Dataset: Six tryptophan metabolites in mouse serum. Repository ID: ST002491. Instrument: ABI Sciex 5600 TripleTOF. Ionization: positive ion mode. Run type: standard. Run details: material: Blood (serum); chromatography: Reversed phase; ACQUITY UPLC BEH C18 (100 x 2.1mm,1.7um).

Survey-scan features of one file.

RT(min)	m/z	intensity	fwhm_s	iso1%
0.16	356.076	8.6e1	12	-
0.16	314.826	7.8e1	24	-
0.20	155.002	1.5e2	14	-
0.20	213.924	1.0e2	19	-
0.20	220.863	6.6e1	26	-
0.24	215.089	1.2e2	19	-
0.24	161.096	1.1e2	40	-
0.32	286.284	8.6e1	31	-
0.32	384.310	8.0e1	43	-
0.32	446.124	7.2e1	14	-
0.36	115.938	1.7e2	19	-
0.36	245.894	1.1e2	12	-
0.36	174.957	8.9e1	10	-
0.36	315.143	7.4e1	24	-
0.36	149.058	7.0e1	17	-
0.36	301.852	6.3e1	21	-
0.36	61.028	4.5e1	24	-
0.40	387.236	2.1e2	12	-
0.40	369.193	1.7e2	12	-
0.40	347.821	1.4e2	12	-
0.40	211.093	1.2e2	17	-
0.40	312.829	1.1e2	31	-
0.40	261.125	1.0e2	12	-
0.40	223.904	8.4e1	19	-
0.44	94.965	5.2e1	21	-
0.44	185.983	4.9e1	29	-
0.52	122.963	8.5e1	26	-
0.52	274.170	5.2e1	36	-
0.52	411.754	4.8e1	19	-
0.56	235.166	1.2e2	24	-
0.56	327.177	1.1e2	33	-
0.56	234.948	1.1e2	17	-
0.56	414.267	1.0e2	14	-
0.56	108.961	9.1e1	33	-
0.56	91.054	9.0e1	24	-
0.56	239.162	9.0e1	12	-
0.56	175.977	8.0e1	31	-
0.56	177.089	6.8e1	21	-
0.56	109.101	6.5e1	57	-
0.56	127.975	6.0e1	31	-
0.56	183.930	5.6e1	21	-
0.60	313.144	3.4e2	14	-
0.60	251.186	2.1e2	14	-
0.60	136.925	1.5e2	19	-
0.60	90.946	1.3e2	36	-
0.60	281.051	1.3e2	12	-
0.60	256.079	1.2e2	26	-
0.60	67.022	9.9e1	40	-
0.60	308.207	9.5e1	14	-
0.60	186.979	8.9e1	19	-
0.60	397.188	8.7e1	26	-
0.60	82.013	7.9e1	40	-
0.60	283.264	7.3e1	17	-
0.60	371.316	7.0e1	26	-
0.64	310.851	2.2e2	12	-
0.64	337.223	1.7e2	21	-
0.64	345.815	6.7e1	17	-
0.64	327.080	6.5e1	26	-
0.64	87.044	5.9e1	29	-
0.71	353.867	6.1e1	21	-
0.75	331.813	1.2e2	26	-
0.75	475.290	9.0e1	29	-
0.75	367.266	7.8e1	26	-
0.75	207.099	4.4e1	19	-
0.79	173.080	2.3e2	14	-
0.79	98.984	1.9e2	12	-
0.79	203.918	1.6e2	7	-
0.79	239.237	1.5e2	12	-
0.79	146.936	1.3e2	19	-
0.79	179.104	1.3e2	43	-
0.79	304.892	1.1e2	45	-
0.79	185.116	1.1e2	10	-
0.79	151.034	1.0e2	59	-
0.79	228.087	9.5e1	17	-
0.79	235.869	8.8e1	26	-
0.79	271.262	6.9e1	38	-
0.79	242.884	6.5e1	17	-
0.83	55.010	2.4e2	45	-
0.83	265.860	1.1e2	26	-
0.83	54.497	8.5e1	24	-
0.83	128.019	6.7e1	19	-
0.87	56.964	5.0e2	10	-
0.87	125.986	4.5e2	10	-
0.87	61.007	4.3e2	10	-
0.87	214.916	4.2e2	14	-
0.87	219.898	2.9e2	12	-
0.87	230.890	2.6e2	12	-
0.87	247.892	2.1e2	14	-
0.87	161.012	1.7e2	36	-
0.87	237.864	1.7e2	21	-
0.87	201.887	1.5e2	26	-
0.87	136.922	1.2e2	21	-
0.87	177.948	1.1e2	21	-
0.87	382.788	1.0e2	19	-
0.87	347.820	1.0e2	26	-
0.87	225.913	7.4e1	17	-
0.87	395.265	5.5e1	24	-
0.91	408.786	1.3e2	64	-
0.91	192.938	9.1e1	17	-
0.91	315.841	7.6e1	43	-
0.91	134.942	5.9e1	19	-
0.95	156.042	2.0e2	19	-
0.95	210.924	9.8e1	48	-
0.95	273.893	9.3e1	38	-
0.95	353.831	9.1e1	19	-
0.95	183.963	8.6e1	38	-
0.95	374.100	6.3e1	14	-
0.95	130.159	6.1e1	17	-
0.99	309.228	2.1e2	17	-
0.99	262.858	2.1e2	12	-
0.99	153.127	1.5e2	12	-
0.99	398.764	1.2e2	21	-
0.99	253.911	1.1e2	10	-
0.99	150.930	1.0e2	17	-
0.99	159.137	6.4e1	14	-
0.99	183.061	6.2e1	19	-
0.99	171.063	5.5e1	45	-
0.99	79.021	5.3e1	14	-
0.99	179.066	4.5e1	12	-
1.03	272.882	2.5e2	14	-
1.03	299.866	1.9e2	17	-
1.03	336.133	1.0e2	21	-
1.03	217.859	9.6e1	48	-
1.03	269.136	9.2e1	26	-
1.03	75.025	4.3e1	19	-
1.07	253.837	1.1e2	38	-
1.07	165.090	4.6e1	31	-
1.11	255.834	6.5e1	19	-
1.15	159.068	7.2e2	14	-
1.15	351.237	1.6e2	38	-
1.15	80.050	1.6e2	12	-
1.15	290.891	1.1e2	17	-
1.15	253.179	7.3e1	36	-
1.15	121.065	5.9e1	19	-
1.19	283.827	2.2e2	14	-
1.19	316.183	1.9e2	14	-
1.19	355.070	1.6e2	38	30
1.19	425.311	1.6e2	12	-
1.19	221.153	1.4e2	10	-
1.19	211.094	1.4e2	19	-
1.19	281.050	1.3e2	26	-
1.19	279.094	1.3e2	12	-
1.19	275.162	1.2e2	29	-
1.19	239.160	1.2e2	14	-
1.19	69.012	1.1e2	59	-
1.19	447.116	9.8e1	21	-
1.19	221.887	8.1e1	48	-
1.19	213.074	8.0e1	14	-
1.19	52.006	7.9e1	21	-
1.19	121.028	7.7e1	14	-
1.23	365.104	4.2e2	10	-
1.23	373.098	2.7e2	19	-
1.23	329.156	2.2e2	14	-
1.23	162.968	2.2e2	12	-
1.23	160.966	1.6e2	14	-
1.23	371.204	1.5e2	14	-
1.23	271.116	1.5e2	26	-
1.23	431.260	1.3e2	33	-
1.23	467.321	1.0e2	19	-
1.23	219.175	1.0e2	29	-
1.23	151.112	5.6e1	48	-
1.23	129.934	5.2e1	17	-
1.23	137.059	5.2e1	29	-
1.27	182.961	1.8e2	12	-
1.27	172.977	1.8e2	12	-
1.27	60.044	1.8e2	12	-
1.31	223.061	9.3e1	26	-
1.31	185.985	5.3e1	17	-
1.31	64.005	4.9e1	38	-
1.31	228.088	4.4e1	17	-
1.35	409.280	1.5e2	83	-
1.35	445.119	1.4e2	33	-
1.35	337.222	9.8e1	17	-
1.43	81.000	1.9e2	14	-
1.43	387.827	1.8e2	43	-
1.43	156.042	1.5e2	26	-
1.43	213.921	1.1e2	19	-
1.43	219.977	7.4e1	19	-
1.43	61.029	6.6e1	38	-
1.47	78.779	1.0e3	10	-
1.47	258.958	8.0e2	7	-
1.47	179.017	6.4e2	10	-
1.47	62.018	4.0e2	10	-
1.47	149.944	3.3e2	7	-
1.47	133.948	3.3e2	14	-
1.47	180.946	2.5e2	14	-
1.47	58.988	1.5e2	14	-
1.51	168.917	1.8e2	12	-
1.51	429.246	1.4e2	26	-
1.51	387.197	7.4e1	38	-
1.55	389.252	3.8e2	10	-
1.55	384.232	3.1e2	12	-
1.55	95.016	2.2e2	17	-
1.55	164.970	1.8e2	26	-
1.55	137.964	1.7e2	24	-
1.59	166.959	9.6e1	24	-
1.59	216.128	7.3e1	36	-
1.59	153.127	5.8e1	12	-
1.63	247.893	2.4e2	17	-
1.63	99.969	1.6e2	50	-
1.63	403.821	1.1e2	31	-
1.63	160.964	1.0e2	19	-
1.63	107.950	7.5e1	12	-
1.67	97.968	7.4e2	107	-
1.67	237.864	8.5e1	29	-
1.70	145.930	3.0e2	33	-
1.74	199.094	2.2e2	31	-
1.74	309.228	2.0e2	52	-
1.74	249.185	1.8e2	14	-
1.74	219.897	1.3e2	26	-
1.74	274.172	1.3e2	19	-
1.74	111.010	1.2e2	36	-
1.74	312.833	1.2e2	12	-
1.74	87.924	9.7e1	112	-
1.74	193.923	9.5e1	33	-
1.74	411.753	8.5e1	14	-
1.74	69.045	6.0e1	26	-
1.74	155.068	5.4e1	24	-
1.74	75.026	5.2e1	24	-
1.74	123.044	5.1e1	14	-
1.74	170.097	5.0e1	21	-
1.78	313.145	3.5e2	10	-
1.78	337.224	1.9e2	14	-
1.78	286.283	1.8e2	12	-
1.78	100.931	1.7e2	14	-
1.78	387.204	1.6e2	24	-
1.78	369.196	1.5e2	24	-
1.78	357.190	1.4e2	17	-
1.78	293.197	1.2e2	24	-
1.78	116.071	1.1e2	33	-
1.78	155.003	1.0e2	12	-
1.78	161.095	1.0e2	31	-
1.78	146.937	1.0e2	19	-
1.78	90.904	5.9e1	21	-
1.82	110.008	7.0e2	45	-
1.82	241.105	2.9e2	12	-
1.82	431.262	2.8e2	12	-
1.82	258.251	1.7e2	67	-
1.82	118.939	1.5e2	10	-
1.82	139.112	1.5e2	12	-
1.82	191.936	1.5e2	36	-
1.82	272.879	1.5e2	21	-
1.82	154.966	1.4e2	21	-
1.82	68.982	1.3e2	12	-
1.82	173.078	1.2e2	26	-
1.82	186.981	1.2e2	21	-
1.82	281.050	1.0e2	17	-
1.82	211.094	9.8e1	24	-
1.82	356.071	7.6e1	14	-
1.82	95.973	7.4e1	26	-
1.82	100.956	7.3e1	24	-
1.86	171.100	5.9e1	14	-
1.90	55.007	2.2e2	10	-
1.90	158.154	1.7e2	12	-
1.90	153.128	4.5e1	12	-
1.94	129.052	1.1e3	10	-
1.94	217.106	1.4e2	64	-
1.94	172.975	1.2e2	21	-
1.94	316.182	1.1e2	21	-
1.94	467.322	9.9e1	29	-
1.94	221.886	6.3e1	21	-
1.94	115.938	5.3e1	14	-
1.94	130.159	5.2e1	31	-
1.98	194.118	5.9e2	10	-
1.98	243.120	4.8e2	10	-
1.98	184.985	2.8e2	17	-
1.98	256.080	2.6e2	14	-
1.98	329.159	1.8e2	14	-
1.98	367.270	1.5e2	29	-
1.98	157.083	1.5e2	33	-
1.98	90.945	1.1e2	14	-
1.98	459.256	9.7e1	12	-
1.98	279.864	9.4e1	19	-
1.98	275.163	9.4e1	14	-
1.98	296.863	8.8e1	29	-
1.98	246.864	7.1e1	19	-
1.98	56.049	5.2e1	48	-
1.98	185.116	4.7e1	14	-
2.06	189.102	8.8e2	12	-
2.06	178.122	1.4e2	36	-
2.06	241.884	1.3e2	31	-
2.14	372.157	2.9e2	19	-
2.14	171.992	2.7e2	19	-
2.14	155.002	9.5e1	21	-
2.14	98.983	8.5e1	36	-
2.14	263.862	4.0e1	19	-
2.18	221.092	1.2e3	7	-
2.18	175.087	1.0e3	12	-
2.18	176.071	1.0e3	10	-
2.18	192.088	5.6e2	12	-
2.18	161.011	5.1e2	14	-
2.18	159.067	4.6e2	12	-
2.18	146.059	3.8e2	10	-
2.18	397.189	2.7e2	19	-
2.18	276.119	2.7e2	17	-
2.18	179.106	1.8e2	21	-
2.18	167.917	1.7e2	52	-
2.18	417.246	1.6e2	36	-
2.18	69.011	1.5e2	40	-
2.18	255.121	1.4e2	64	-
2.18	151.036	1.4e2	59	-
2.18	245.079	9.7e1	24	-
2.18	193.118	6.9e1	36	-
2.22	131.929	5.6e2	254	-
2.22	257.138	5.2e2	19	-
2.22	197.078	3.9e2	10	-
2.22	138.972	2.1e2	24	-
2.22	193.093	2.0e2	10	-
2.22	384.309	1.9e2	26	-
2.22	56.965	1.8e2	188	-
2.22	191.103	1.6e2	12	-
2.22	187.925	1.3e2	17	-
2.22	271.262	1.2e2	21	-
2.22	134.081	9.2e1	24	-
2.22	269.136	8.1e1	38	-
2.22	239.164	7.4e1	12	-
2.26	162.055	4.8e2	14	-
2.26	174.055	2.1e2	17	-
2.26	298.855	1.9e2	19	-
2.26	355.110	1.4e2	24	-
2.26	313.146	1.3e2	14	-
2.26	139.987	1.1e2	26	-
2.26	91.014	1.0e2	33	-
2.26	239.237	7.7e1	86	-
2.26	199.929	6.2e1	24	-
2.30	213.063	1.1e3	14	-
2.30	354.145	1.8e2	17	-
2.34	336.130	2.7e2	29	-
2.34	201.075	8.6e1	19	-
2.34	172.976	6.1e1	19	-
2.34	284.833	5.1e1	19	-
2.34	387.200	4.5e1	19	-
2.34	135.927	4.2e1	21	-
2.38	189.961	8.9e2	10	-
2.38	364.127	4.6e2	7	-
2.38	157.084	3.6e2	12	-
2.38	367.270	2.7e2	12	-
2.38	245.100	2.6e2	21	-
2.38	172.957	2.5e2	10	-
2.38	227.089	2.4e2	69	-
2.38	409.280	2.1e2	19	-
2.38	209.940	1.8e2	21	-
2.38	299.147	1.8e2	33	-
2.38	230.890	1.3e2	40	-
2.38	221.153	1.2e2	21	-
2.38	135.946	1.1e2	12	-
2.38	447.292	1.1e2	40	-
2.38	302.169	1.1e2	17	-
2.38	123.043	8.3e1	26	-
2.42	337.221	2.5e2	21	-
2.42	223.990	1.6e2	17	-
2.42	226.913	8.8e1	17	-
2.42	101.964	7.9e1	19	-
2.42	297.085	7.6e1	64	-
2.42	193.922	6.8e1	12	-
2.42	117.959	6.3e1	21	-
2.46	173.079	9.0e2	12	-
2.46	301.141	6.6e1	14	-
2.46	207.076	6.4e1	17	-
2.46	108.961	6.1e1	19	-
2.46	52.006	4.0e1	17	-
2.46	127.975	4.0e1	43	-
2.50	445.278	6.7e1	24	-
2.50	123.966	5.6e1	26	-
2.54	122.096	3.2e2	12	-
2.54	313.162	2.2e2	38	-
2.54	271.116	1.2e2	29	-
2.54	107.950	1.0e2	10	-
2.54	181.924	9.8e1	19	-
2.54	183.964	9.0e1	19	-
2.54	369.193	7.0e1	19	-
2.54	185.115	6.7e1	12	-
2.54	139.112	6.3e1	12	-
2.54	67.522	3.3e1	17	-
2.58	393.296	2.8e2	10	-
2.58	445.118	2.5e2	10	-
2.58	265.858	2.1e2	10	-
2.58	313.907	2.1e2	50	-
2.58	160.964	1.9e2	10	-
2.58	348.882	1.9e2	10	-
2.58	425.312	1.8e2	10	-
2.58	78.000	1.7e2	10	-
2.58	341.096	1.3e2	19	-
2.58	81.937	1.3e2	43	-
2.58	174.955	1.1e2	19	-
2.58	219.897	1.0e2	21	-
2.58	141.934	9.8e1	7	-
2.58	467.320	7.6e1	19	-
2.58	151.111	5.8e1	24	-
2.58	69.993	5.4e1	21	-
2.58	54.498	4.2e1	19	-
2.62	177.102	7.7e2	12	-
2.62	160.076	5.4e2	10	-
2.65	281.052	4.6e1	21	-
2.65	214.114	4.2e1	29	-
2.69	150.055	7.3e2	12	-
2.69	191.081	3.7e2	10	-
2.69	91.054	1.0e2	17	-
2.73	294.863	4.1e2	14	-
2.73	150.931	2.2e2	19	-
